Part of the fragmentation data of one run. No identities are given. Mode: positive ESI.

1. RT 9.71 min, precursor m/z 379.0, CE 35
[310.9(1000)  310.0(319)]

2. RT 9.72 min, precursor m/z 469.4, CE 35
[450.8(544)  443.5(213)  440.4(182)  432.9(267)  431.1(293)  422.9(1000)  406.9(185)  405.8(459)  395.2(233)  385.0(299)  384.1(265)  372.2(167)  355.2(281)  337.0(195)]

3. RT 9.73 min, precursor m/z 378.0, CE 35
[310.0(1000)]

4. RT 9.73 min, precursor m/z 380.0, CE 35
[311.9(1000)]

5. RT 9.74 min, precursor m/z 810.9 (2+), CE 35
[1222.5(49)  1221.5(76)  1165.6(99)  1164.5(181)  1065.4(81)  994.5(45)  793.1(78)  788.1(173)  737.4(82)  736.6(1000)  722.6(137)  680.0(541)  666.5(62)  665.8(75)]

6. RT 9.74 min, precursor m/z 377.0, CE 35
[309.0(1000)  308.0(335)]

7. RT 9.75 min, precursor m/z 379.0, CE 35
[311.0(1000)  310.0(310)]

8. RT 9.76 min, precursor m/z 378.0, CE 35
[309.9(1000)  308.1(22)]

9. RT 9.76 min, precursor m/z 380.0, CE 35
[312.1(1000)  311.2(154)  310.0(29)]

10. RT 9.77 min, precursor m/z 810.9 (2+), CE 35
[1221.5(65)  1165.5(95)  1164.5(171)  1065.5(75)  994.3(37)  793.1(79)  788.1(193)  737.4(80)  736.5(1000)  723.0(74)  722.3(90)  681.0(40)  680.0(626)  666.0(160)]

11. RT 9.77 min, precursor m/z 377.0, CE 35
[308.9(1000)  308.0(340)]

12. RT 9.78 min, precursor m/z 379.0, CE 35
[310.9(1000)  309.9(333)]

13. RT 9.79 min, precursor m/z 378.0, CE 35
[309.8(1000)]

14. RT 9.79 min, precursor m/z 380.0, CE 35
[311.8(1000)  310.0(29)]

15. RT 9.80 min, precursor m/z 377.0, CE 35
[309.0(1000)  308.0(319)]

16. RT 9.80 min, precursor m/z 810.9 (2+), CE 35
[1221.5(68)  1165.6(95)  1164.5(171)  1065.4(81)  994.4(53)  801.6(40)  793.2(64)  788.0(180)  737.3(61)  736.5(1000)  722.6(132)  680.0(530)  666.5(53)  665.9(94)]

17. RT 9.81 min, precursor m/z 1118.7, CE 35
[840.9(1000)]

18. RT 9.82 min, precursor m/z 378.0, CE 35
[309.9(1000)]

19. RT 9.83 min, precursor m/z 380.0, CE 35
[312.0(1000)]

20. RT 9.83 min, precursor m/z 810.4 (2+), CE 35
[1222.6(48)  1221.5(76)  1165.5(95)  1164.5(191)  1065.4(103)  793.2(92)  788.0(242)  737.4(64)  736.5(1000)  722.9(62)  722.3(90)  680.4(270)  679.8(338)  666.0(152)]

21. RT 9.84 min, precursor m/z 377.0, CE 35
[309.0(1000)  308.0(330)]

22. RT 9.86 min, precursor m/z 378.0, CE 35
[309.9(1000)]

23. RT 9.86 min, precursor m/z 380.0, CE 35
[312.0(1000)  311.3(167)  310.1(25)]

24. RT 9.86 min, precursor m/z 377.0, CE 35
[308.9(1000)  308.1(471)]

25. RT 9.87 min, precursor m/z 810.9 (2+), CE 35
[1221.6(83)  1165.5(85)  1164.5(181)  1065.4(87)  994.4(46)  793.5(45)  788.0(168)  737.4(87)  736.5(1000)  723.1(87)  722.3(88)  680.9(58)  680.0(486)  666.0(146)]

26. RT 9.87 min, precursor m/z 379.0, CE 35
[311.0(1000)  310.1(425)]

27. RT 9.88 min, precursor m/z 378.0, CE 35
[309.9(1000)]

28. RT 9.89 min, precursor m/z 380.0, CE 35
[312.0(1000)  311.1(143)  310.0(32)]

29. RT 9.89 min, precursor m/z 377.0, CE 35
[309.0(1000)  308.0(401)]

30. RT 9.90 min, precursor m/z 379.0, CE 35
[311.0(1000)  310.0(375)]

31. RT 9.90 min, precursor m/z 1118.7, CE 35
[1012.7(410)  956.4(1000)  822.5(213)  734.8(996)]

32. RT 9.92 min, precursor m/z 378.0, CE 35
[309.9(1000)]

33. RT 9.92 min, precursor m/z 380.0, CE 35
[311.9(1000)  311.2(226)  309.9(33)]

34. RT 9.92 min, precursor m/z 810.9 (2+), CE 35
[1221.6(120)  1165.5(156)  1164.5(258)  1065.4(137)  793.6(102)  792.8(71)  788.0(264)  736.9(806)  736.3(1000)  727.6(101)  722.6(283)  680.4(425)  679.8(585)  666.1(257)]

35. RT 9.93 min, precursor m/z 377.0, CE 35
[308.9(1000)  308.0(328)]

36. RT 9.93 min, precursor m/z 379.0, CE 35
[311.0(1000)  310.0(334)]

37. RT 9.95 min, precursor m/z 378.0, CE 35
[309.9(1000)]

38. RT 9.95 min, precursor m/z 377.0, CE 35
[308.9(1000)  308.0(304)]

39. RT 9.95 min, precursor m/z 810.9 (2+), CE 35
[1221.6(77)  1165.5(78)  1164.5(192)  1065.4(91)  793.8(53)  793.1(92)  788.0(217)  737.5(98)  736.5(1000)  727.7(65)  722.6(118)  680.9(52)  679.9(541)  666.0(130)]

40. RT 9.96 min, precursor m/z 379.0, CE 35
[310.9(1000)  310.0(335)]

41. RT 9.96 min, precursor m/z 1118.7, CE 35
[904.4(1000)  854.0(210)  745.5(80)  660.0(229)  600.1(129)]

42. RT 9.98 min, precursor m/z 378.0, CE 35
[309.9(1000)]

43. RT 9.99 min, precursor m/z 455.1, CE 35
[437.9(315)  437.2(1000)  436.2(145)  433.4(114)  426.6(168)  419.2(145)  401.4(115)  391.4(200)  358.1(152)  308.5(103)  297.3(119)  245.2(108)  226.3(101)  196.3(113)]

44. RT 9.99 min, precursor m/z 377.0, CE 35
[309.0(1000)  308.0(349)]

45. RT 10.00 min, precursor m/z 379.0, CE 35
[310.9(1000)  310.1(440)]

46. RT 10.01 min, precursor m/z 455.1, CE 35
[437.8(517)  437.1(1000)  436.1(198)  424.4(71)  419.0(174)  395.4(84)  367.7(69)  358.1(209)  340.2(94)  291.3(86)  275.9(96)  263.3(65)  245.2(171)  233.2(73)]

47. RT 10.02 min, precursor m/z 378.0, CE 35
[309.9(1000)]

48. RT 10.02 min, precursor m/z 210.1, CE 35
[192.9(1000)  175.0(62)]

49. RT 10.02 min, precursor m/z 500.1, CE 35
[482.1(1000)  481.1(117)  438.6(240)  419.7(110)  413.2(199)  394.5(242)  369.2(131)  366.3(111)  353.1(185)  338.0(125)  336.1(173)  321.1(116)  308.1(180)  307.1(137)]

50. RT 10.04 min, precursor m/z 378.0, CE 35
[310.0(1000)  309.2(119)]

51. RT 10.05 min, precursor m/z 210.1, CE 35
[192.9(1000)  175.1(69)]

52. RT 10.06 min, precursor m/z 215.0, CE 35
[198.1(55)  197.1(1000)  196.1(47)  187.3(21)  173.1(28)  169.1(653)  155.1(89)  125.2(23)  70.1(42)]

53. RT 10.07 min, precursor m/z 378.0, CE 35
[309.9(1000)]

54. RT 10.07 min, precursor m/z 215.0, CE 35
[198.0(46)  197.1(1000)  196.4(202)  195.5(28)  174.0(23)  170.3(52)  169.2(630)  158.0(22)  155.1(98)  151.0(41)  137.1(23)  116.4(45)]

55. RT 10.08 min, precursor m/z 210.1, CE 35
[193.0(1000)  175.1(64)]

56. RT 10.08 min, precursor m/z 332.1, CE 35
[314.2(1000)  170.2(79)  152.2(63)  108.3(22)]

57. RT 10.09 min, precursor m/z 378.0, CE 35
[309.9(1000)  308.1(24)]

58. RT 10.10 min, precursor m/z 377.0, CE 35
[308.9(1000)  307.9(321)]

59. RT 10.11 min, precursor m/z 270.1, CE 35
[252.9(24)  124.2(1000)]

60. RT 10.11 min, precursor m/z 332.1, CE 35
[314.1(1000)  170.2(81)  152.2(68)  136.1(20)  108.3(29)]

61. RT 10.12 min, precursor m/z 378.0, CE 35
[309.9(1000)]

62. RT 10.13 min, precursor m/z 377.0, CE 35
[309.0(1000)  308.1(412)]

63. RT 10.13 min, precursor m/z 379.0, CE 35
[310.9(1000)  310.1(402)]

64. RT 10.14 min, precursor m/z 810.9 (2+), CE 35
[1222.5(98)  1221.6(116)  1165.5(178)  1164.6(325)  1065.4(167)  793.1(156)  788.0(375)  736.9(805)  736.3(1000)  727.6(93)  722.6(227)  680.9(100)  680.0(937)  666.1(265)]

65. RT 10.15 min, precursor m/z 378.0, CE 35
[309.9(1000)]

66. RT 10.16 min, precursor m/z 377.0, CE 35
[309.0(1000)  308.0(325)]

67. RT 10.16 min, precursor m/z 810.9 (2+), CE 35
[1221.6(65)  1165.5(95)  1164.5(152)  1065.5(58)  801.7(50)  793.3(91)  787.9(166)  737.4(58)  736.5(1000)  727.9(48)  722.5(141)  680.5(172)  679.8(372)  666.0(139)]

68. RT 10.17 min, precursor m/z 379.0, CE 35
[310.9(1000)  310.1(467)]

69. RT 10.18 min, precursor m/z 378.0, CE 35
[309.9(1000)]

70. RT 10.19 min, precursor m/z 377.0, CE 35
[309.0(1000)  308.1(435)]

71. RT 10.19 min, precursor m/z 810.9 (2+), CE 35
[1222.5(93)  1221.5(119)  1165.5(171)  1164.5(326)  1065.4(110)  793.1(106)  788.5(111)  787.8(159)  737.1(824)  736.2(1000)  722.6(224)  680.8(88)  680.0(769)  666.0(188)]

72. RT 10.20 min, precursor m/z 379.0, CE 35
[310.9(1000)  310.0(302)]

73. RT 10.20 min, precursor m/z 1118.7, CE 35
[1100.7(1000)]

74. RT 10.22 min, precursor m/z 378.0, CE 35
[310.0(1000)  309.4(116)]

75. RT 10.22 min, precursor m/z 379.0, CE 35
[311.0(1000)  310.0(440)]

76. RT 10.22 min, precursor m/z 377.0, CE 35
[308.9(1000)  307.9(346)]

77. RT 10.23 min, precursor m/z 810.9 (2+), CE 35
[1221.5(108)  1165.6(180)  1164.5(332)  1065.5(121)  994.4(92)  801.5(78)  793.1(160)  788.0(257)  737.0(778)  736.3(1000)  722.5(292)  680.9(125)  680.0(859)  666.0(257)]

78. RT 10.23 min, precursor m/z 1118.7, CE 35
[1022.8(1000)]

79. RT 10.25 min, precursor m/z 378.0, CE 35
[309.9(1000)]

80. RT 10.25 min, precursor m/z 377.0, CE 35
[309.0(1000)  308.0(297)]

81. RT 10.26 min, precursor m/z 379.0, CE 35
[310.9(1000)  309.9(303)]

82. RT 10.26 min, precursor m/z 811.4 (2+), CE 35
[1222.5(60)  1165.5(133)  1164.5(121)  1065.4(60)  801.7(53)  793.5(85)  788.8(49)  788.2(159)  737.4(192)  736.6(1000)  722.6(119)  680.4(374)  679.7(189)  666.0(162)]

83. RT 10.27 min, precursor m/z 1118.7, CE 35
[1086.6(854)  1077.9(1000)  1029.7(249)  983.7(518)  682.6(194)]

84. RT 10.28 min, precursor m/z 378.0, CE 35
[310.0(1000)]

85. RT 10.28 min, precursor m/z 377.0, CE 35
[309.0(1000)  308.0(417)]

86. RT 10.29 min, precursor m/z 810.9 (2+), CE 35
[1222.5(47)  1221.5(78)  1165.5(94)  1164.5(138)  1065.4(65)  994.4(49)  801.6(56)  793.2(96)  788.0(175)  736.6(1000)  722.6(116)  680.9(47)  680.0(488)  666.0(129)]

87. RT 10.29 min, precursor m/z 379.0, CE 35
[310.9(1000)  310.0(345)]

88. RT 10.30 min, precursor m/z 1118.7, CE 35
[1055.9(457)  986.9(1000)]

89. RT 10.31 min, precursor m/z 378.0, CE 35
[309.9(1000)]

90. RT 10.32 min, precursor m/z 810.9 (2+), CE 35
[1222.6(86)  1221.5(165)  1165.4(216)  1164.4(331)  1065.4(143)  793.5(103)  788.0(261)  737.0(813)  736.3(1000)  728.1(86)  722.6(195)  680.1(953)  666.1(264)  308.1(65)]

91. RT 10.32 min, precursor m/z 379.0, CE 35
[310.9(1000)  309.9(302)]

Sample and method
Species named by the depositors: Arabidopsis thaliana
MS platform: LTQ-FT (Thermo Fisher Scientific)
Sample: organism: Arabidopsis thaliana; genotype: wild-type; tissue: leaf; isolate: KDRI2022_SE20_AT0001
Title: Arabidopsis thaliana leaf metabolite analysis for a software test
